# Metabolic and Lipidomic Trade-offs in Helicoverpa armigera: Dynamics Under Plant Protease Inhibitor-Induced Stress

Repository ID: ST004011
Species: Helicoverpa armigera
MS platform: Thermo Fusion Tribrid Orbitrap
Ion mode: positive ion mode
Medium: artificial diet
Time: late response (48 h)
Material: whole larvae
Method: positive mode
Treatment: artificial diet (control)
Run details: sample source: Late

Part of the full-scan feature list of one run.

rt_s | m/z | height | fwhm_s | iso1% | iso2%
119 | 512.4126 | 5.9e4 | 22 | - | -
119 | 620.4328 | 5.7e4 | 11 | - | -
119 | 945.5885 | 5.5e4 | 7 | 76 | -
119 | 664.4545 | 5.3e4 | 55 | - | -
119 | 600.4642 | 4.8e4 | 31 | - | -
119 | 621.4338 | 4.6e4 | 18 | - | -
119 | 434.2637 | 4.1e4 | 13 | - | -
121 | 474.2563 | 2.4e5 | 15 | 18 | -
121 | 371.2767 | 1.2e5 | 20 | 25 | -
121 | 269.2456 | 1.1e5 | 13 | - | -
121 | 325.3190 | 1.1e5 | 13 | - | -
121 | 834.5189 | 8.8e4 | 11 | 41 | -
121 | 360.3447 | 8.4e4 | 11 | - | -
121 | 652.2769 | 5.8e4 | 15 | - | -
121 | 553.2739 | 4.3e4 | 11 | - | -
121 | 616.0462 | 3.8e4 | 9 | - | -
121 | 365.2637 | 3.6e4 | 9 | - | -
121 | 578.2728 | 3.6e4 | 13 | - | -
123 | 313.2717 | 3.1e5 | 18 | 22 | -
123 | 494.3454 | 1.9e5 | 15 | 29 | -
123 | 810.5208 | 1.7e5 | 13 | 50 | -
123 | 832.5051 | 8.2e4 | 13 | 53 | -
123 | 537.2997 | 8.0e4 | 17 | - | -
123 | 330.2979 | 6.4e4 | 13 | - | -
123 | 496.2374 | 6.4e4 | 15 | - | -
123 | 409.1911 | 5.2e4 | 13 | - | -
123 | 640.3420 | 4.7e4 | 11 | - | -
123 | 576.4071 | 4.5e4 | 13 | - | -
124 | 365.2063 | 4.7e5 | 18 | 18 | 7
124 | 282.2774 | 4.3e5 | 24 | 20 | -
124 | 317.1127 | 2.8e5 | 11 | - | -
124 | 279.1571 | 2.6e5 | 11 | 18 | -
124 | 327.2508 | 2.2e5 | 13 | 24 | -
124 | 339.1908 | 2.0e5 | 11 | 21 | -
124 | 333.1804 | 2.0e5 | 11 | 22 | -
124 | 595.2821 | 1.0e5 | 13 | 35 | -
124 | 328.3551 | 1.0e5 | 11 | 23 | -
124 | 341.2039 | 8.8e4 | 15 | - | -
124 | 416.3343 | 8.3e4 | 15 | - | -
124 | 574.3035 | 8.3e4 | 13 | - | -
124 | 595.3570 | 8.1e4 | 9 | - | -
124 | 437.3455 | 7.5e4 | 11 | - | -
124 | 532.3452 | 6.7e4 | 11 | - | -
124 | 288.9199 | 5.9e4 | 18 | - | -
124 | 556.2928 | 4.7e4 | 11 | - | -
124 | 617.2640 | 4.3e4 | 7 | - | -
124 | 528.4069 | 3.7e4 | 7 | - | -
126 | 454.2903 | 6.7e5 | 13 | 23 | -
126 | 299.1985 | 2.3e5 | 9 | 22 | -
126 | 296.2287 | 1.9e5 | 25 | - | -
126 | 425.2870 | 6.7e4 | 9 | - | -
126 | 408.2475 | 6.6e4 | 9 | - | -
126 | 532.3805 | 5.7e4 | 9 | - | -
126 | 271.2038 | 5.1e4 | 9 | - | -
126 | 488.3553 | 4.9e4 | 7 | - | -
126 | 614.4799 | 4.8e4 | 53 | - | -
126 | 373.3035 | 4.7e4 | 9 | - | -
126 | 556.4388 | 4.7e4 | 26 | - | -
126 | 355.1645 | 4.3e4 | 9 | - | -
128 | 314.3398 | 6.2e5 | 26 | 23 | -
128 | 329.2666 | 6.1e5 | 14 | 23 | -
128 | 293.2459 | 4.9e5 | 16 | - | -
128 | 398.3241 | 3.6e5 | 11 | - | -
128 | 374.3239 | 1.4e5 | 11 | 27 | -
128 | 405.2697 | 9.9e4 | 9 | - | -
128 | 467.2984 | 5.9e4 | 26 | - | -
128 | 346.2930 | 5.3e4 | 17 | - | -
128 | 484.3809 | 3.9e4 | 7 | - | -
132 | 354.3355 | 8.9e5 | 12 | - | -
132 | 383.2890 | 6.1e5 | 14 | - | -
132 | 665.4977 | 6.0e5 | 9 | - | -
132 | 428.3721 | 5.5e5 | 11 | - | -
132 | 604.2920 | 4.9e5 | 21 | - | -
132 | 325.2361 | 4.9e5 | 9 | - | -
132 | 555.2917 | 4.4e5 | 9 | - | -
132 | 498.2824 | 3.1e5 | 11 | - | -
132 | 384.2926 | 2.8e5 | 9 | - | -
133 | 520.2856 | 6.5e5 | 12 | - | -
133 | 971.6093 | 6.2e5 | 7 | 51 | -
133 | 431.2550 | 2.5e5 | 16 | - | -
133 | 372.3466 | 2.2e5 | 17 | - | -
135 | 1040.6282 | 6.4e5 | 26 | 106 | -
135 | 478.3093 | 5.9e5 | 23 | - | -
135 | 703.4057 | 3.0e5 | 26 | - | -
137 | 581.3092 | 8.8e5 | 26 | 30 | -
137 | 478.3185 | 3.7e5 | 23 | - | -
137 | 870.6691 | 3.2e5 | 12 | - | -
137 | 1076.6037 | 3.2e5 | 10 | - | -
137 | 1038.1241 | 2.0e5 | 16 | - | -
139 | 520.3956 | 5.8e5 | 14 | - | -
139 | 1029.6363 | 2.9e5 | 12 | 97 | -
140 | 1043.6307 | 5.9e5 | 10 | - | -
140 | 777.9563 | 1.8e5 | 16 | - | -
142 | 478.3130 | 8.4e5 | 19 | - | -
142 | 520.2970 | 8.0e5 | 16 | - | -
142 | 1001.5838 | 7.2e5 | 16 | 50 | -
142 | 516.2487 | 3.4e5 | 17 | - | -
142 | 520.4103 | 2.9e5 | 24 | - | -
142 | 520.4265 | 2.8e5 | 23 | - | -
142 | 520.2605 | 2.7e5 | 9 | - | -
142 | 1037.6222 | 2.4e5 | 16 | - | -
142 | 309.2421 | 1.7e5 | 12 | - | -
144 | 977.5606 | 5.7e5 | 26 | 41 | -
144 | 520.2911 | 4.4e5 | 17 | - | -
144 | 480.3080 | 3.9e5 | 16 | 41 | -
144 | 1030.5972 | 2.7e5 | 16 | 117 | -
144 | 428.2825 | 2.0e5 | 12 | - | -
144 | 523.2840 | 1.5e5 | 17 | - | -
144 | 999.0846 | 1.4e5 | 17 | - | -
146 | 840.5726 | 8.8e5 | 25 | 49 | 16
146 | 523.8788 | 7.8e5 | 19 | 26 | -
146 | 516.8376 | 7.3e5 | 21 | - | -
146 | 371.2897 | 2.4e5 | 24 | - | -
146 | 570.3555 | 2.4e5 | 10 | - | -
146 | 517.8311 | 1.9e5 | 16 | - | -
146 | 548.3341 | 1.7e5 | 16 | - | -
147 | 950.6209 | 8.1e5 | 11 | 54 | -
147 | 1009.5732 | 2.1e5 | 12 | - | -
147 | 803.4922 | 1.2e5 | 14 | - | -
149 | 1006.6299 | 6.6e5 | 17 | 62 | 13
149 | 886.5913 | 2.8e5 | 11 | 51 | -
149 | 1042.1356 | 2.5e5 | 23 | - | -
149 | 766.5321 | 9.8e4 | 9 | - | -
149 | 1038.5816 | 7.0e4 | 16 | - | -
151 | 460.2817 | 7.5e5 | 24 | 26 | -
151 | 964.5833 | 3.5e5 | 14 | 65 | 38
151 | 1031.6009 | 1.6e5 | 12 | - | -
151 | 1063.1596 | 1.5e5 | 12 | - | -
151 | 663.4547 | 1.2e5 | 46 | - | -
151 | 520.4663 | 1.2e5 | 14 | - | -
151 | 661.3593 | 1.1e5 | 11 | - | -
151 | 985.6250 | 1.1e5 | 11 | - | -
151 | 928.6386 | 9.4e4 | 9 | - | -
153 | 366.3364 | 5.5e5 | 14 | 34 | -
153 | 546.2794 | 2.2e5 | 32 | 36 | -
153 | 545.3293 | 2.1e5 | 21 | - | -
153 | 1027.6719 | 1.6e5 | 11 | 76 | -
153 | 410.4102 | 1.3e5 | 16 | - | -
153 | 1021.1104 | 1.2e5 | 9 | - | -
153 | 502.2820 | 8.3e4 | 16 | - | -
154 | 307.2266 | 2.7e5 | 18 | - | -
154 | 1052.6239 | 2.3e5 | 16 | - | -
154 | 560.3031 | 1.4e5 | 27 | - | -
154 | 1022.6166 | 1.4e5 | 17 | - | -
154 | 1129.6410 | 1.2e5 | 16 | 45 | -
154 | 1053.1266 | 1.1e5 | 16 | - | -
154 | 325.2370 | 1.0e5 | 16 | - | -
156 | 1041.5901 | 6.8e5 | 21 | 47 | -
156 | 530.3209 | 2.5e5 | 27 | - | -
156 | 466.2922 | 2.2e5 | 21 | - | -
156 | 1028.6124 | 2.0e5 | 19 | - | -
156 | 1042.0897 | 1.4e5 | 16 | - | -
156 | 678.4778 | 1.3e5 | 14 | - | -
156 | 1049.6545 | 1.2e5 | 9 | - | -
156 | 791.9557 | 9.1e4 | 12 | - | -
156 | 275.2771 | 4.8e4 | 30 | - | -
156 | 342.2638 | 4.6e4 | 12 | - | -
158 | 560.2930 | 2.6e5 | 26 | - | -
158 | 263.2367 | 1.1e5 | 35 | - | -
158 | 999.5419 | 1.0e5 | 18 | - | -
158 | 680.4804 | 9.8e4 | 39 | - | -
158 | 493.2927 | 8.7e4 | 21 | - | -
158 | 267.1741 | 7.0e4 | 9 | - | -
158 | 282.2789 | 5.6e4 | 16 | - | -
158 | 373.2945 | 5.1e4 | 16 | - | -
160 | 330.3232 | 5.1e5 | 11 | - | -
160 | 330.3513 | 2.8e5 | 12 | - | -
160 | 511.3035 | 1.8e5 | 20 | - | -
160 | 914.6096 | 1.7e5 | 11 | 37 | -
160 | 506.2885 | 1.1e5 | 19 | - | -
160 | 315.1564 | 9.2e4 | 12 | - | -
160 | 516.3059 | 8.6e4 | 16 | - | -
160 | 886.6149 | 8.3e4 | 7 | - | -
160 | 1065.6126 | 6.3e4 | 9 | - | -
160 | 566.4276 | 6.0e4 | 16 | - | -
160 | 374.3816 | 5.8e4 | 36 | - | -
160 | 524.2882 | 4.9e4 | 7 | - | -
160 | 269.2109 | 4.0e4 | 34 | - | -
161 | 610.3090 | 5.7e5 | 23 | 30 | -
161 | 522.2561 | 4.1e5 | 27 | 29 | -
161 | 862.5547 | 1.5e5 | 11 | 51 | -
161 | 584.2263 | 1.1e5 | 7 | - | -
161 | 626.2835 | 7.2e4 | 12 | - | -
161 | 338.3416 | 7.0e4 | 39 | - | -
161 | 329.2688 | 6.8e4 | 23 | - | -
161 | 396.3447 | 5.8e4 | 9 | - | -
161 | 453.2697 | 5.6e4 | 12 | - | -
161 | 412.3419 | 4.2e4 | 11 | - | -
161 | 334.3031 | 4.0e4 | 11 | - | -
163 | 330.3480 | 6.5e5 | 14 | 21 | -
163 | 509.2791 | 4.4e5 | 20 | 30 | -
163 | 355.2839 | 3.3e5 | 21 | 28 | -
163 | 590.2442 | 1.7e5 | 25 | - | -
163 | 678.2961 | 1.3e5 | 14 | - | -
163 | 590.4267 | 1.3e5 | 18 | - | -
163 | 600.2796 | 8.4e4 | 12 | - | -
163 | 499.3242 | 8.3e4 | 12 | - | -
163 | 568.3366 | 6.5e4 | 12 | - | -
163 | 658.2316 | 6.4e4 | 21 | - | -
163 | 397.2923 | 4.8e4 | 14 | - | -
163 | 1145.9560 | 4.1e4 | 7 | - | -
163 | 1050.5935 | 4.1e4 | 12 | - | -
165 | 395.2765 | 5.3e5 | 16 | 22 | -
165 | 330.3458 | 4.5e5 | 18 | 31 | -
165 | 352.3181 | 1.7e5 | 12 | 35 | -
165 | 411.2505 | 1.6e5 | 14 | 23 | -
165 | 330.3547 | 1.5e5 | 14 | - | -
165 | 816.6268 | 1.2e5 | 11 | - | -
165 | 533.3409 | 1.0e5 | 36 | - | -
165 | 331.3492 | 9.3e4 | 12 | - | -
165 | 568.2624 | 8.2e4 | 14 | - | -
165 | 425.2145 | 7.8e4 | 12 | - | -
165 | 577.3663 | 6.4e4 | 12 | - | -
165 | 322.2738 | 5.3e4 | 14 | - | -
165 | 343.2216 | 5.2e4 | 20 | - | -
165 | 599.3795 | 4.5e4 | 11 | - | -
165 | 313.2161 | 4.3e4 | 12 | - | -
165 | 442.3887 | 4.0e4 | 9 | - | -
165 | 546.2934 | 3.6e4 | 11 | - | -
165 | 533.2854 | 3.6e4 | 12 | - | -
167 | 838.5570 | 6.4e5 | 18 | 47 | -
167 | 531.3346 | 3.2e5 | 21 | 33 | -
167 | 632.4549 | 1.7e5 | 20 | 33 | 75
167 | 546.4002 | 1.3e5 | 16 | - | -
167 | 330.3187 | 1.0e5 | 16 | - | -
167 | 403.2322 | 6.6e4 | 14 | - | -
167 | 1058.6518 | 6.5e4 | 9 | 79 | -
167 | 353.2082 | 4.7e4 | 9 | - | -
167 | 313.2370 | 4.6e4 | 36 | - | -
167 | 312.2611 | 4.4e4 | 18 | - | -
167 | 645.4337 | 4.1e4 | 25 | - | -
169 | 506.4201 | 4.6e5 | 12 | 28 | 8
169 | 546.3550 | 3.9e5 | 27 | 32 | -
169 | 351.2503 | 3.0e5 | 18 | 19 | -
169 | 539.3192 | 2.7e5 | 12 | 34 | -
169 | 373.3786 | 2.1e5 | 43 | - | -
169 | 860.5393 | 1.4e5 | 14 | 46 | -
169 | 525.2526 | 1.0e5 | 14 | 38 | -
169 | 326.3781 | 9.4e4 | 14 | 27 | -
169 | 316.2844 | 9.3e4 | 20 | - | -
169 | 555.2924 | 9.1e4 | 14 | - | -
169 | 397.3055 | 7.5e4 | 11 | - | -
169 | 647.4495 | 5.4e4 | 30 | 55 | -
169 | 311.2213 | 4.5e4 | 30 | - | -
170 | 319.2240 | 1.8e5 | 14 | - | -
170 | 518.3397 | 1.2e5 | 34 | 25 | -
170 | 805.5144 | 5.8e4 | 12 | 78 | -
170 | 367.2243 | 5.4e4 | 12 | - | -
170 | 531.2611 | 4.5e4 | 23 | - | -
170 | 335.1979 | 3.7e4 | 11 | - | -
172 | 353.2660 | 8.0e5 | 14 | 23 | -
172 | 284.3309 | 6.0e5 | 18 | 22 | -
172 | 297.2421 | 3.8e5 | 32 | - | -
172 | 355.3681 | 1.2e5 | 30 | - | -
172 | 281.2473 | 6.4e4 | 32 | - | -
172 | 299.2578 | 5.8e4 | 25 | - | -
172 | 261.2211 | 5.2e4 | 25 | - | -
172 | 303.3083 | 5.1e4 | 23 | - | -
172 | 547.4037 | 4.6e4 | 11 | - | -
172 | 367.2451 | 3.9e4 | 20 | - | -
174 | 279.2316 | 5.6e5 | 28 | 19 | -
174 | 328.2845 | 4.2e5 | 16 | 17 | -
174 | 300.3258 | 4.0e5 | 16 | 21 | -
174 | 313.2734 | 1.9e5 | 21 | 25 | -
174 | 272.2582 | 1.5e5 | 18 | - | -
174 | 341.2060 | 1.3e5 | 16 | 28 | -
174 | 369.2398 | 1.0e5 | 12 | - | -
174 | 502.3735 | 9.4e4 | 20 | 38 | -
174 | 477.1812 | 3.9e4 | 18 | - | -
174 | 331.2839 | 3.6e4 | 9 | - | -
176 | 534.3542 | 2.3e5 | 12 | 33 | -
176 | 269.1898 | 9.7e4 | 16 | - | -
176 | 995.6078 | 8.7e4 | 9 | 48 | -
176 | 1017.5887 | 7.8e4 | 12 | 48 | -
176 | 301.2159 | 5.1e4 | 30 | - | -
176 | 805.6431 | 5.0e4 | 11 | - | -
176 | 409.1934 | 4.6e4 | 21 | - | -
176 | 982.6294 | 4.2e4 | 7 | - | -
176 | 1004.6124 | 3.9e4 | 12 | - | -
176 | 374.2590 | 3.7e4 | 12 | - | -
177 | 586.3091 | 4.3e5 | 14 | 32 | 5
177 | 1013.6546 | 2.6e5 | 9 | 52 | -
177 | 478.3288 | 2.3e5 | 14 | 35 | -
177 | 1015.6734 | 1.9e5 | 11 | 59 | 20
177 | 991.6725 | 1.9e5 | 9 | 55 | -
177 | 973.6257 | 1.8e5 | 11 | 39 | -
177 | 1037.6547 | 1.7e5 | 11 | 48 | -
177 | 836.5396 | 1.7e5 | 11 | 55 | -
177 | 781.6433 | 1.1e5 | 9 | 47 | -
177 | 458.3478 | 9.0e4 | 16 | 26 | -
177 | 772.6006 | 7.6e4 | 11 | 54 | -
177 | 825.6695 | 6.8e4 | 12 | 41 | -
177 | 848.5991 | 6.5e4 | 11 | 43 | -
177 | 576.2801 | 5.0e4 | 16 | - | -
177 | 722.2843 | 4.9e4 | 16 | - | -
177 | 641.4979 | 4.8e4 | 12 | - | -
177 | 348.2741 | 4.1e4 | 16 | - | -
177 | 540.3770 | 3.8e4 | 7 | - | -
177 | 439.3643 | 3.7e4 | 14 | - | -
179 | 496.3613 | 2.7e5 | 11 | - | -
179 | 303.2164 | 2.5e5 | 12 | 21 | -
179 | 327.3368 | 2.5e5 | 16 | 25 | -
179 | 496.3674 | 1.2e5 | 12 | - | -
179 | 654.2967 | 1.1e5 | 16 | 40 | -
179 | 851.6853 | 9.8e4 | 11 | 38 | -
179 | 511.3275 | 7.4e4 | 34 | - | -
179 | 777.9882 | 4.0e4 | 9 | 96 | -
179 | 644.2678 | 3.7e4 | 14 | - | -
181 | 325.1983 | 1.6e5 | 14 | 19 | -
181 | 356.3385 | 1.4e5 | 7 | 21 | -
181 | 378.3342 | 9.2e4 | 12 | 21 | -
181 | 496.3796 | 6.4e4 | 12 | - | -
181 | 365.3522 | 6.3e4 | 14 | - | -
181 | 356.3690 | 6.2e4 | 12 | - | -
181 | 580.2923 | 6.1e4 | 14 | - | -
181 | 499.6355 | 5.4e4 | 16 | - | -
181 | 493.0771 | 4.5e4 | 16 | - | -
181 | 349.3189 | 4.5e4 | 14 | - | -
181 | 716.2671 | 4.1e4 | 14 | - | -
185 | 356.3651 | 1.1e5 | 11 | - | -
185 | 402.3573 | 7.7e4 | 11 | - | -
185 | 314.3413 | 7.1e4 | 11 | - | -
185 | 414.3213 | 6.0e4 | 14 | - | -
185 | 416.4289 | 5.2e4 | 30 | - | -
185 | 526.4310 | 5.0e4 | 28 | - | -
185 | 390.3576 | 4.7e4 | 12 | - | -
185 | 341.3047 | 4.1e4 | 16 | - | -
185 | 309.2037 | 3.9e4 | 25 | - | -
185 | 404.2826 | 3.7e4 | 9 | - | -
186 | 372.3470 | 1.6e5 | 12 | 23 | -
186 | 288.9217 | 9.4e4 | 25 | - | -
186 | 640.4786 | 7.7e4 | 11 | - | -
186 | 644.4943 | 7.2e4 | 9 | 39 | -
186 | 423.2616 | 6.5e4 | 7 | - | -
186 | 370.2948 | 5.7e4 | 12 | - | -
186 | 399.3580 | 5.2e4 | 9 | - | -
186 | 658.4890 | 4.7e4 | 23 | - | -
186 | 649.4650 | 4.5e4 | 30 | - | -
186 | 664.4572 | 4.4e4 | 27 | - | -
186 | 482.4048 | 3.6e4 | 27 | - | -
188 | 429.2696 | 1.9e5 | 9 | - | -
188 | 331.2239 | 1.6e5 | 9 | - | -
188 | 497.2567 | 7.0e4 | 7 | - | -
188 | 658.5100 | 6.7e4 | 30 | 47 | -
188 | 320.2874 | 5.2e4 | 30 | - | -
188 | 688.5204 | 4.8e4 | 28 | - | -
188 | 326.2686 | 4.7e4 | 7 | - | -
188 | 644.5096 | 4.4e4 | 7 | - | -
188 | 609.4724 | 4.1e4 | 21 | - | -
188 | 565.3136 | 4.0e4 | 9 | - | -
190 | 407.2877 | 7.8e5 | 12 | 23 | -
190 | 399.2715 | 2.1e5 | 7 | - | -
193 | 522.3208 | 9.2e5 | 19 | 48 | -
193 | 1133.6722 | 7.5e5 | 5 | 76 | -
193 | 840.5727 | 5.0e5 | 9 | - | -
193 | 1064.6762 | 2.1e5 | 9 | - | -
195 | 1081.6594 | 6.6e5 | 7 | 57 | -
195 | 1099.6786 | 6.0e5 | 7 | 83 | -
195 | 328.3206 | 5.7e5 | 18 | - | -
195 | 667.5133 | 5.3e5 | 19 | 47 | -
195 | 839.0049 | 4.9e5 | 9 | 47 | -
195 | 792.0030 | 4.6e5 | 11 | 95 | -
195 | 1052.6766 | 4.2e5 | 7 | 127 | -
195 | 928.6356 | 3.6e5 | 11 | - | -
195 | 606.3084 | 2.9e5 | 23 | - | -
195 | 522.2862 | 2.9e5 | 11 | - | -
195 | 523.3220 | 2.8e5 | 18 | - | -
195 | 999.6394 | 2.7e5 | 12 | 70 | -
195 | 1095.6642 | 1.3e5 | 9 | - | -
195 | 1123.6423 | 1.1e5 | 23 | - | -
197 | 1054.6900 | 8.5e5 | 11 | 168 | -
197 | 1044.6619 | 7.0e5 | 16 | 161 | -
197 | 344.3155 | 6.5e5 | 19 | - | -
197 | 877.7004 | 4.2e5 | 12 | 52 | -
197 | 541.3274 | 3.8e5 | 12 | - | -
197 | 997.6228 | 3.2e5 | 16 | - | -
197 | 802.5042 | 2.8e5 | 9 | - | -
197 | 1063.1786 | 2.7e5 | 9 | 127 | -
197 | 1042.1531 | 1.7e5 | 11 | - | -
197 | 794.0191 | 1.4e5 | 16 | - | -
197 | 445.2873 | 1.2e5 | 21 | - | -
199 | 522.3964 | 5.6e5 | 30 | - | -
199 | 522.4117 | 2.6e5 | 19 | - | -
199 | 874.7000 | 2.5e5 | 11 | - | -
199 | 1032.1556 | 2.5e5 | 9 | - | -
199 | 933.5933 | 2.2e5 | 12 | 55 | -
199 | 1034.1704 | 2.1e5 | 7 | - | -
199 | 436.2816 | 1.5e5 | 11 | - | -
199 | 793.0070 | 1.2e5 | 23 | - | -
200 | 525.9158 | 7.1e5 | 11 | - | -
200 | 518.8338 | 6.4e5 | 12 | - | -
200 | 293.2472 | 1.4e5 | 23 | - | -
200 | 1090.6504 | 1.2e5 | 12 | - | -
200 | 865.6638 | 1.1e5 | 12 | - | -
202 | 522.2931 | 3.6e5 | 11 | - | -
202 | 480.3287 | 3.5e5 | 18 | - | -
202 | 480.2884 | 3.3e5 | 9 | - | -
202 | 480.3247 | 2.6e5 | 25 | - | -
202 | 780.9799 | 2.0e5 | 11 | - | -
202 | 802.0027 | 2.0e5 | 12 | - | -
